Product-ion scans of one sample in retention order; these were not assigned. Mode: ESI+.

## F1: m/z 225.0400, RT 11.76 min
Mz 105.0322 Int 100 | Mz 105.0686 Int 48 | Mz 147.0419 Int 9 | Mz 165.0518 Int 4 | Mz 166.9550 Int 11 | Mz 179.1766 Int 5 | Mz 197.0928 Int 4 | Mz 207.1714 Int 6 | Mz 209.0258 Int 10 | Mz 211.0049 Int 6

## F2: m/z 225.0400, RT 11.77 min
Mz 105.0317 Int 100 | Mz 141.1294 Int 5 | Mz 151.1433 Int 5 | Mz 165.1981 Int 7 | Mz 169.1569 Int 5 | Mz 179.0869 Int 17 | Mz 189.1655 Int 10 | Mz 207.1886 Int 93 | Mz 208.2652 Int 9 | Mz 208.9850 Int 81

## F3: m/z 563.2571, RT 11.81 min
Mz 414.3340 Int 20 | Mz 503.0136 Int 22 | Mz 507.2977 Int 100 | Mz 521.2390 Int 23 | Mz 527.0750 Int 20 | Mz 528.2477 Int 20 | Mz 531.3806 Int 23 | Mz 545.5247 Int 56 | Mz 546.4387 Int 43 | Mz 554.3131 Int 33

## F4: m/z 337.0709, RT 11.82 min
Mz 141.0677 Int 12 | Mz 151.0133 Int 22 | Mz 159.0779 Int 11 | Mz 163.0132 Int 38 | Mz 169.0738 Int 5 | Mz 175.0128 Int 22 | Mz 181.0232 Int 6 | Mz 227.0432 Int 18 | Mz 239.0434 Int 6 | Mz 337.0699 Int 100

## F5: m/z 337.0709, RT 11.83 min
Mz 221.1740 Int 12 | Mz 245.2212 Int 11 | Mz 248.9263 Int 10 | Mz 277.0818 Int 15 | Mz 279.1733 Int 17 | Mz 291.1567 Int 12 | Mz 295.9442 Int 11 | Mz 305.1782 Int 10 | Mz 319.2172 Int 100 | Mz 320.1547 Int 12

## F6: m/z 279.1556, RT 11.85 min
Mz 95.0844 Int 27 | Mz 105.0326 Int 10 | Mz 109.0998 Int 31 | Mz 121.0995 Int 10 | Mz 123.1154 Int 21 | Mz 135.1148 Int 10 | Mz 137.1306 Int 14 | Mz 149.0211 Int 100 | Mz 161.0574 Int 17 | Mz 261.2180 Int 31

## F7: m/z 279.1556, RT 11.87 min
Mz 148.9906 Int 19 | Mz 166.9882 Int 6 | Mz 181.1421 Int 4 | Mz 204.9677 Int 100 | Mz 221.0800 Int 2 | Mz 233.1877 Int 4 | Mz 243.1877 Int 6 | Mz 261.1851 Int 41 | Mz 262.0971 Int 2

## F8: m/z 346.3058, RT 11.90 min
Mz 183.1117 Int 45 | Mz 211.2368 Int 16 | Mz 212.2292 Int 18 | Mz 226.1844 Int 11 | Mz 227.2104 Int 46 | Mz 272.0773 Int 9 | Mz 286.0856 Int 11 | Mz 290.1141 Int 12 | Mz 328.3123 Int 100 | Mz 329.1951 Int 28

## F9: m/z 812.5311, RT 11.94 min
Mz 207.9288 Int 98 | Mz 341.3267 Int 7 | Mz 454.8307 Int 5 | Mz 549.3413 Int 5 | Mz 605.5994 Int 90 | Mz 627.5594 Int 77 | Mz 714.6941 Int 59 | Mz 725.6022 Int 100 | Mz 768.5426 Int 7 | Mz 794.5544 Int 7

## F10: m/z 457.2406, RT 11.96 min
Mz 325.0070 Int 25 | Mz 372.0720 Int 35 | Mz 373.0620 Int 19 | Mz 383.2506 Int 26 | Mz 397.1850 Int 62 | Mz 399.2091 Int 42 | Mz 401.2903 Int 20 | Mz 421.2966 Int 24 | Mz 439.2224 Int 100 | Mz 440.2488 Int 26

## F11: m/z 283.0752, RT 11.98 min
Mz 137.1149 Int 4 | Mz 177.0724 Int 9 | Mz 225.1960 Int 5 | Mz 227.0065 Int 9 | Mz 240.9406 Int 12 | Mz 247.2157 Int 28 | Mz 264.2078 Int 4 | Mz 265.1823 Int 100 | Mz 266.2733 Int 10 | Mz 266.9870 Int 6

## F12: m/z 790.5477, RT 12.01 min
Mz 605.5333 Int 100 | Mz 606.4351 Int 3 | Mz 746.7252 Int 2 | Mz 772.8354 Int 3 | Mz 773.5139 Int 12

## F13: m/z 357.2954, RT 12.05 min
Mz 105.0321 Int 11 | Mz 115.0375 Int 20 | Mz 227.9220 Int 13 | Mz 267.9640 Int 34 | Mz 298.8431 Int 4 | Mz 316.8538 Int 100 | Mz 317.8569 Int 5 | Mz 324.9800 Int 3 | Mz 326.8486 Int 24 | Mz 341.0122 Int 10

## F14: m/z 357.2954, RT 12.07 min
Mz 113.0402 Int 10 | Mz 115.0350 Int 41 | Mz 132.9409 Int 25 | Mz 227.0765 Int 24 | Mz 239.1990 Int 7 | Mz 245.0747 Int 100 | Mz 297.0385 Int 6 | Mz 339.1167 Int 34 | Mz 339.9817 Int 7 | Mz 340.9742 Int 64

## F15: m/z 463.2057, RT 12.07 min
Mz 164.9190 Int 8 | Mz 165.0288 Int 37 | Mz 166.0326 Int 13 | Mz 298.1257 Int 12 | Mz 353.1833 Int 19 | Mz 354.1867 Int 100 | Mz 355.1891 Int 66 | Mz 405.1518 Int 8 | Mz 406.1580 Int 35 | Mz 407.1588 Int 25

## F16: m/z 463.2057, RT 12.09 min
Mz 355.2708 Int 23 | Mz 377.9502 Int 23 | Mz 403.1164 Int 26 | Mz 405.1564 Int 45 | Mz 406.3887 Int 40 | Mz 407.2086 Int 100 | Mz 427.2867 Int 31 | Mz 445.3606 Int 92 | Mz 446.2333 Int 98 | Mz 454.7395 Int 21

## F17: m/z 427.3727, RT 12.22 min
Mz 101.0584 Int 71 | Mz 105.0318 Int 6 | Mz 107.0478 Int 10 | Mz 111.0426 Int 100 | Mz 129.0529 Int 53 | Mz 131.0835 Int 5 | Mz 147.0634 Int 6 | Mz 159.0784 Int 13 | Mz 175.0121 Int 4 | Mz 318.8531 Int 6

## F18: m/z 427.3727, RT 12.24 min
Mz 111.0046 Int 4 | Mz 129.0125 Int 9 | Mz 158.9754 Int 2 | Mz 269.1435 Int 100 | Mz 287.1837 Int 26 | Mz 367.1284 Int 2 | Mz 409.1886 Int 5 | Mz 410.3406 Int 12 | Mz 418.8344 Int 3

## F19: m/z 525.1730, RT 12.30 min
Mz 147.1147 Int 7 | Mz 227.0431 Int 2 | Mz 239.0431 Int 6 | Mz 337.0190 Int 61 | Mz 413.0493 Int 39 | Mz 469.1111 Int 100 | Mz 525.1724 Int 49

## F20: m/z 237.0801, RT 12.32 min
Mz 105.0323 Int 3 | Mz 116.9666 Int 81 | Mz 117.0685 Int 3 | Mz 134.9769 Int 11 | Mz 152.9873 Int 3 | Mz 195.0335 Int 100 | Mz 227.9224 Int 4 | Mz 237.0799 Int 5

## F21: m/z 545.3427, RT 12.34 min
Mz 111.1331 Int 65 | Mz 128.1034 Int 100 | Mz 186.1239 Int 72 | Mz 198.9875 Int 94 | Mz 313.6745 Int 77 | Mz 323.9851 Int 85 | Mz 394.0247 Int 94 | Mz 424.4961 Int 77 | Mz 540.2011 Int 79 | Mz 541.9292 Int 83

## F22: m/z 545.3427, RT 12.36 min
Mz 146.1698 Int 34 | Mz 425.1265 Int 26 | Mz 447.3305 Int 28 | Mz 460.0149 Int 31 | Mz 485.0222 Int 87 | Mz 487.3907 Int 42 | Mz 489.1987 Int 47 | Mz 527.2607 Int 100 | Mz 528.3352 Int 79 | Mz 536.7213 Int 36

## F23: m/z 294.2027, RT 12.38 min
Mz 192.1288 Int 8 | Mz 221.1843 Int 77 | Mz 237.2759 Int 27 | Mz 238.2876 Int 32 | Mz 248.1853 Int 13 | Mz 252.1254 Int 9 | Mz 253.0453 Int 16 | Mz 266.1168 Int 10 | Mz 276.1958 Int 70 | Mz 277.2239 Int 100

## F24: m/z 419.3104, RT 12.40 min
Mz 85.0997 Int 10 | Mz 127.0238 Int 36 | Mz 148.9191 Int 7 | Mz 167.0123 Int 4 | Mz 275.1748 Int 100 | Mz 293.1497 Int 26 | Mz 383.2860 Int 4 | Mz 401.2039 Int 27 | Mz 402.2389 Int 7 | Mz 403.1515 Int 5

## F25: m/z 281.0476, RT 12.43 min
Mz 105.0455 Int 8 | Mz 153.0011 Int 5 | Mz 175.1901 Int 5 | Mz 207.1602 Int 9 | Mz 235.1434 Int 12 | Mz 237.0892 Int 8 | Mz 243.9758 Int 9 | Mz 245.2623 Int 22 | Mz 263.1023 Int 100 | Mz 264.0742 Int 4

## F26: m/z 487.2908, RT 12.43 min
Mz 219.1109 Int 4 | Mz 319.1049 Int 19 | Mz 375.1667 Int 100 | Mz 431.2282 Int 14

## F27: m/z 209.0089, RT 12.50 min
Mz 103.0530 Int 10 | Mz 105.0322 Int 12 | Mz 120.9808 Int 24 | Mz 131.0475 Int 100 | Mz 138.9910 Int 57 | Mz 148.9861 Int 11 | Mz 169.8700 Int 10 | Mz 181.0983 Int 11 | Mz 187.8803 Int 16 | Mz 191.1764 Int 11

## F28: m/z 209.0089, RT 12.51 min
Mz 149.0896 Int 14 | Mz 151.0127 Int 12 | Mz 163.1797 Int 15 | Mz 164.1724 Int 3 | Mz 165.0514 Int 5 | Mz 167.1877 Int 6 | Mz 167.9623 Int 3 | Mz 173.1503 Int 3 | Mz 191.1554 Int 100 | Mz 192.9276 Int 5

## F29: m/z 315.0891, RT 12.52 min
Mz 91.0531 Int 13 | Mz 105.0322 Int 46 | Mz 117.0684 Int 48 | Mz 175.0129 Int 100 | Mz 187.1091 Int 48 | Mz 217.0382 Int 28 | Mz 231.0749 Int 42 | Mz 259.0689 Int 36 | Mz 274.9646 Int 22 | Mz 297.1234 Int 33

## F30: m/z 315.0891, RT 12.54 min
Mz 117.0925 Int 13 | Mz 175.0467 Int 20 | Mz 185.1671 Int 12 | Mz 187.1170 Int 69 | Mz 231.0346 Int 14 | Mz 239.8696 Int 14 | Mz 259.0859 Int 22 | Mz 269.1840 Int 26 | Mz 297.1891 Int 100 | Mz 298.0998 Int 18

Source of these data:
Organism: Homo sapiens
Instrument: LTQ Orbitrap Velos
Study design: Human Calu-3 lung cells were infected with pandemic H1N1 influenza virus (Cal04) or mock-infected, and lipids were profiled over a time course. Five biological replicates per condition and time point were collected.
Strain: Calu-3
Time: 24 h
Material: cultured lung cells, lipid extract
Treatment: mock infection
Extract: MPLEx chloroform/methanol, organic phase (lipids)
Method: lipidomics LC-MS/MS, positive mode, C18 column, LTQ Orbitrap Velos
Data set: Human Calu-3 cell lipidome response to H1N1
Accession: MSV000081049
